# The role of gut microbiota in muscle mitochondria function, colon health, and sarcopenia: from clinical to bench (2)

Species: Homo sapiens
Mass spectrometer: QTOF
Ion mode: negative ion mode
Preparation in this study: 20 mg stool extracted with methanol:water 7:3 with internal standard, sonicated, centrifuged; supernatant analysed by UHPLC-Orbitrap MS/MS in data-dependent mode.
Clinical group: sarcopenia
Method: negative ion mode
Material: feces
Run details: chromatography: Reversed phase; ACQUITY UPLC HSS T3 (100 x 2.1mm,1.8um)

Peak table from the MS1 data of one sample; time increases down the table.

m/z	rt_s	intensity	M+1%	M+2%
195.772	96	2.9e2	-	-
181.036	96	9.3e2	-	-
193.816	96	2.7e2	-	-
197.031	97	4.2e2	-	-
185.875	97	3.6e2	-	-
184.885	97	3.8e2	-	-
267.937	97	2.9e2	-	-
216.088	97	2.7e2	-	-
179.841	98	6.5e2	-	-
186.857	98	3.9e2	-	-
59.015	98	3.5e2	-	-
129.056	98	3.1e2	-	-
121.923	98	2.9e2	-	-
219.978	99	9.0e2	-	-
167.882	99	3.2e2	-	-
146.966	100	1.1e3	-	-
269.914	100	6.5e2	-	-
173.082	100	4.7e2	-	-
124.891	100	4.3e2	-	-
223.847	100	7.1e2	-	-
170.884	100	5.8e2	-	-
192.958	100	5.1e2	-	-
245.894	100	3.8e2	-	-
168.887	101	8.9e2	-	-
187.862	101	5.6e2	-	-
180.831	101	3.7e2	-	-
373.172	101	3.5e2	-	-
224.827	101	5.6e2	-	-
158.847	101	4.2e2	-	-
210.900	101	4.2e2	-	-
178.834	102	1.1e3	-	-
302.065	102	3.8e2	-	-
293.873	103	1.0e3	-	-
134.047	103	5.6e2	-	-
250.983	103	4.7e2	-	-
201.835	103	3.0e2	-	-
201.124	103	1.2e3	-	-
257.897	103	8.1e2	-	-
113.025	103	6.1e2	-	-
295.870	103	4.3e2	-	-
88.041	103	3.7e2	-	-
217.119	104	1.3e3	-	-
291.876	104	9.9e2	-	-
255.899	104	9.3e2	-	-
144.066	104	7.7e2	-	-
281.248	104	3.7e2	-	-
187.108	104	1.0e3	-	-
193.815	104	3.2e2	-	-
130.087	104	2.8e2	-	-
117.056	105	9.0e2	-	-
222.952	105	4.7e2	-	-
214.879	105	3.4e2	-	-
122.894	105	1.2e3	-	-
231.135	105	8.1e2	-	-
135.046	105	7.4e2	-	-
359.193	105	4.5e2	-	-
109.030	105	3.9e2	-	-
198.906	105	3.8e2	-	-
181.839	105	3.2e2	-	-
291.989	106	6.4e2	-	-
514.140	106	4.0e2	-	-
487.120	106	3.7e2	-	-
222.830	106	6.7e2	-	-
141.017	106	3.0e2	-	-
289.093	107	4.5e2	-	-
169.050	107	3.9e2	-	-
721.314	108	4.7e2	-	-
115.040	108	4.7e2	-	-
325.069	108	8.0e2	-	-
244.130	108	7.6e2	-	-
222.030	108	6.7e2	-	-
268.951	108	2.4e2	-	-
284.021	109	6.9e2	-	-
103.056	109	5.5e2	-	-
254.976	109	5.0e2	-	-
246.075	109	3.9e2	-	-
288.937	109	3.4e2	-	-
279.018	109	3.4e2	-	-
325.035	109	3.4e2	-	-
184.882	109	2.7e2	-	-
182.046	109	2.7e2	-	-
285.947	109	6.8e2	-	-
287.943	109	4.6e2	-	-
249.049	109	4.1e2	-	-
285.108	109	3.6e2	-	-
326.910	109	3.6e2	-	-
189.858	109	3.3e2	-	-
303.912	110	1.1e3	-	-
258.145	110	9.6e2	-	-
305.909	110	9.3e2	-	-
293.114	110	4.4e2	-	-
230.012	110	3.8e2	-	-
305.086	110	2.4e2	-	-
225.087	110	7.8e2	-	-
156.067	112	9.3e2	-	-
241.083	112	1.0e3	-	-
117.056	112	8.1e2	-	-
157.863	112	3.3e2	-	-
166.866	112	2.9e2	-	-
277.060	113	5.5e2	-	-
173.082	113	5.1e2	-	-
241.920	113	4.2e2	-	-
201.834	113	3.9e2	-	-
146.938	113	2.9e2	-	-
302.172	113	2.8e2	-	-
257.819	113	1.5e3	-	-
231.134	113	1.3e3	-	-
378.917	113	4.8e2	-	-
365.946	113	4.4e2	-	-
232.975	113	3.0e2	-	-
130.088	113	2.9e2	-	-
255.822	114	1.5e3	-	-
114.056	114	8.3e2	-	-
259.816	114	5.6e2	-	-
223.843	114	4.8e2	-	-
203.832	114	2.7e2	-	-
259.130	114	1.5e3	-	-
240.051	114	1.0e3	-	-
179.037	114	3.7e2	-	-
124.041	115	6.1e2	-	-
59.015	115	3.6e2	-	-
198.907	115	3.0e2	-	-
413.958	115	2.9e2	-	-
193.816	116	3.6e2	-	-
393.892	116	3.4e2	-	-
352.088	116	2.9e2	-	-
325.069	116	7.5e2	-	-
283.039	116	3.9e2	-	-
289.093	117	5.0e2	-	-
147.067	117	4.5e2	-	-
195.933	117	4.3e2	-	-
141.017	117	4.3e2	-	-
169.050	117	4.2e2	-	-
173.045	117	4.1e2	-	-
183.029	117	2.9e2	-	-
189.957	117	1.4e3	-	-
203.886	117	8.2e2	-	-
130.943	117	5.1e2	-	-
288.156	117	4.0e2	-	-
315.167	117	2.9e2	-	-
249.978	118	1.8e3	-	-
225.931	118	1.2e3	-	-
243.898	118	8.1e2	-	-
121.923	118	5.1e2	-	-
245.895	118	4.8e2	-	-
145.862	118	4.6e2	-	-
167.909	118	4.5e2	-	-
227.931	118	4.2e2	-	-
184.885	118	4.0e2	-	-
185.876	118	3.5e2	-	-
119.037	118	3.3e2	-	-
197.903	118	3.2e2	-	-
158.847	118	3.2e2	-	-
139.873	118	2.7e2	-	-
165.913	118	1.2e3	-	-
201.889	118	9.9e2	-	-
267.942	118	4.2e2	-	-
258.146	119	4.7e2	-	-
245.114	119	4.0e2	-	-
357.076	120	8.4e2	-	-
227.904	120	3.7e2	-	-
210.900	120	3.4e2	-	-
229.155	120	1.0e3	-	-
158.082	121	1.4e3	-	-
225.088	121	8.7e2	-	-
144.045	121	5.0e2	-	-
180.067	122	4.0e2	-	-
109.041	122	2.9e2	-	-
300.106	122	8.8e2	-	-
151.040	122	6.5e2	-	-
331.035	122	3.2e2	-	-
514.892	122	3.0e2	-	-
346.962	123	9.4e2	-	-
132.902	123	9.2e2	-	-
340.972	123	5.7e2	-	-
116.072	123	4.2e2	-	-
88.988	123	4.0e2	-	-
414.044	123	3.1e2	-	-
276.061	123	1.4e3	-	-
526.101	123	1.2e3	45	41
99.045	123	1.0e3	-	-
594.179	123	7.0e2	-	-
538.155	123	6.8e2	-	-
573.127	123	6.5e2	-	-
368.982	123	5.6e2	-	-
376.949	123	5.3e2	-	-
278.059	123	4.8e2	-	-
120.902	123	4.7e2	-	-
354.024	123	4.2e2	-	-
168.983	123	3.9e2	-	-
572.196	124	7.1e2	-	-
135.046	124	6.9e2	-	-
694.269	124	6.3e2	-	-
334.010	124	5.3e2	-	-
580.120	124	4.6e2	-	-
382.040	124	4.3e2	-	-
179.035	124	3.8e2	-	-
596.193	124	8.7e2	-	-
304.996	124	6.3e2	-	-
540.291	124	5.8e2	-	-
627.123	124	5.0e2	-	-
111.046	124	4.7e2	-	-
711.209	124	4.3e2	-	-
97.960	124	3.8e2	-	-
1036.994	124	2.2e2	-	-
173.045	125	1.8e3	-	-
181.050	125	1.7e3	-	-
177.019	125	7.1e2	-	-
371.097	125	6.4e2	-	-
475.052	125	5.5e2	-	-
923.322	125	4.1e2	-	-
206.996	125	4.1e2	-	-
707.180	125	4.0e2	-	-
85.030	125	3.7e2	-	-
370.994	125	3.0e2	-	-
453.070	125	1.8e3	24	-
451.054	125	1.4e3	-	-
709.196	125	9.5e2	41	-
438.064	125	6.6e2	-	-
369.082	125	4.8e2	-	-
473.037	125	4.1e2	-	-
93.035	125	3.9e2	-	-
143.036	125	3.6e2	-	-
479.965	126	7.2e2	-	-
440.079	126	5.0e2	-	-
435.058	126	4.3e2	-	-
377.085	126	4.1e2	-	-
416.083	126	3.4e2	-	-
359.155	126	4.6e2	-	-
481.964	126	4.1e2	-	-
543.241	126	4.0e2	-	-
227.139	127	3.5e2	-	-
251.103	127	4.3e2	-	-
472.203	127	3.9e2	-	-
245.114	128	7.1e2	-	-
288.155	128	3.6e2	-	-
227.103	128	3.3e2	-	-
176.837	129	9.8e2	-	-
223.844	129	5.5e2	-	-
203.057	129	3.2e2	-	-
184.884	129	3.2e2	-	-
322.184	129	1.0e3	-	-
357.157	129	8.1e2	-	-
373.172	129	5.2e2	-	-
278.114	129	3.8e2	-	-
281.248	129	3.5e2	-	-
117.056	130	7.9e2	-	-
316.151	130	6.0e2	-	-
243.897	130	5.5e2	-	-
203.886	130	4.1e2	-	-
315.085	130	3.4e2	-	-
419.152	130	2.9e2	-	-
384.177	131	8.3e2	-	-
232.975	131	4.1e2	-	-
216.088	131	1.7e3	-	-
170.884	131	5.6e2	-	-
221.093	131	5.1e2	-	-
186.856	131	3.0e2	-	-
346.161	132	8.7e2	-	-
189.858	132	3.7e2	-	-
121.029	132	5.8e2	-	-
187.861	133	6.4e2	-	-
189.076	133	4.7e2	-	-
130.943	133	3.9e2	-	-
220.846	133	3.2e2	-	-
201.025	133	2.7e2	-	-
253.120	134	1.3e3	-	-
165.913	134	7.0e2	-	-
186.884	134	3.1e2	-	-
227.903	134	3.0e2	-	-
214.879	134	3.8e2	-	-
180.831	134	3.0e2	-	-
194.928	134	1.2e3	-	-
168.887	134	8.7e2	-	-
184.884	135	4.5e2	-	-
265.119	135	4.5e2	-	-
181.839	135	3.5e2	-	-
187.061	135	2.7e2	-	-
235.108	135	4.5e2	-	-
393.893	135	3.6e2	-	-
176.038	135	2.7e2	-	-
472.157	136	1.5e3	23	-
160.040	136	1.4e3	-	-
143.071	136	3.2e2	-	-
124.891	136	3.9e2	-	-
285.946	136	3.5e2	-	-
259.082	137	4.7e2	-	-
210.900	137	3.8e2	-	-
158.082	137	5.1e2	-	-
255.232	137	3.9e2	-	-
115.041	138	3.8e2	-	-
167.909	138	3.2e2	-	-
983.989	138	3.2e2	-	-
245.893	138	3.1e2	-	-
99.009	138	6.1e2	-	-
184.062	139	1.7e3	-	-
138.056	139	5.8e2	-	-
355.103	139	4.0e2	-	-
254.067	139	3.8e2	-	-
363.941	139	2.5e2	-	-
362.840	139	9.2e2	-	-
360.843	139	7.7e2	-	-
284.979	139	4.3e2	-	-
316.151	140	7.3e2	-	-
223.843	140	5.7e2	-	-
330.166	140	5.2e2	-	-
198.907	140	4.2e2	-	-
193.816	140	3.6e2	-	-
470.123	140	9.6e2	-	-
216.124	141	6.9e2	-	-
145.862	141	4.2e2	-	-
207.107	141	3.9e2	-	-
137.025	141	9.0e2	-	-
206.046	141	8.7e2	-	-
115.077	141	6.2e2	-	-
144.046	141	4.4e2	-	-
293.150	141	3.9e2	-	-
97.960	141	3.0e2	-	-
293.114	142	7.7e2	-	-
109.030	142	3.0e2	-	-
273.892	142	3.0e2	-	-
243.916	143	9.7e2	-	-
246.992	143	5.5e2	-	-
199.059	143	3.5e2	-	-
202.032	143	3.4e2	-	-
281.248	143	3.2e2	-	-
123.878	143	2.9e2	-	-
290.009	143	2.7e2	-	-
241.920	143	1.5e3	-	-
122.894	143	1.3e3	-	-
157.863	143	6.7e2	-	-
159.860	143	4.7e2	-	-
129.867	143	3.6e2	-	-
269.914	144	6.4e2	-	-
275.045	144	4.6e2	-	-
153.019	144	3.3e2	-	-
188.093	144	1.6e3	-	-
101.061	144	8.9e2	-	-
83.051	144	5.6e2	-	-
138.056	144	5.5e2	-	-
374.155	144	4.1e2	-	-
981.016	145	4.0e2	-	-
338.163	145	3.8e2	-	-
220.847	145	3.0e2	-	-
243.894	146	4.9e2	-	-
210.900	146	3.3e2	-	-
255.936	146	3.1e2	-	-
189.077	146	5.0e2	-	-
184.884	146	3.7e2	-	-
130.944	146	3.6e2	-	-
362.207	146	3.5e2	-	-
302.118	147	5.5e2	-	-
203.886	147	3.8e2	-	-
247.109	148	5.4e2	-	-
97.961	148	3.8e2	-	-
393.893	148	3.3e2	-	-
163.040	149	9.8e2	-	-
158.082	149	7.3e2	-	-
500.055	149	5.7e2	-	-
391.041	149	1.2e3	-	-
226.035	149	1.1e3	-	-
305.915	149	9.2e2	-	-
307.912	149	7.2e2	-	-
99.046	149	4.6e2	-	-
119.037	149	3.6e2	-	-
269.102	150	4.9e2	-	-
576.039	150	4.8e2	-	-
215.009	150	4.5e2	-	-
373.172	150	1.1e3	-	-
498.220	150	4.4e2	-	-
293.150	151	3.8e2	-	-
192.958	152	6.6e2	-	-
144.045	152	1.8e3	-	-
237.077	152	1.0e3	-	-
188.035	152	8.8e2	-	-
151.040	152	7.1e2	-	-
322.086	152	4.6e2	-	-
363.939	152	4.3e2	-	-
165.020	153	1.8e3	-	-
327.858	153	1.7e3	-	-
122.036	153	1.4e3	-	-
327.874	153	1.1e3	-	-
167.035	153	5.9e2	-	-
361.941	153	3.7e2	-	-
93.035	153	1.2e3	-	-
329.872	153	1.0e3	-	-
247.910	153	6.5e2	-	-
211.934	153	5.6e2	-	-
331.870	153	4.1e2	-	-
249.907	153	3.9e2	-	-
95.015	153	3.2e2	-	-
272.124	154	6.1e2	-	-
318.919	154	3.7e2	-	-
129.056	154	1.2e3	-	-
221.068	154	8.6e2	-	-
227.057	154	7.1e2	-	-
263.140	154	6.4e2	-	-
143.071	155	1.5e3	-	-
271.047	155	8.6e2	-	-
254.949	155	2.7e2	-	-
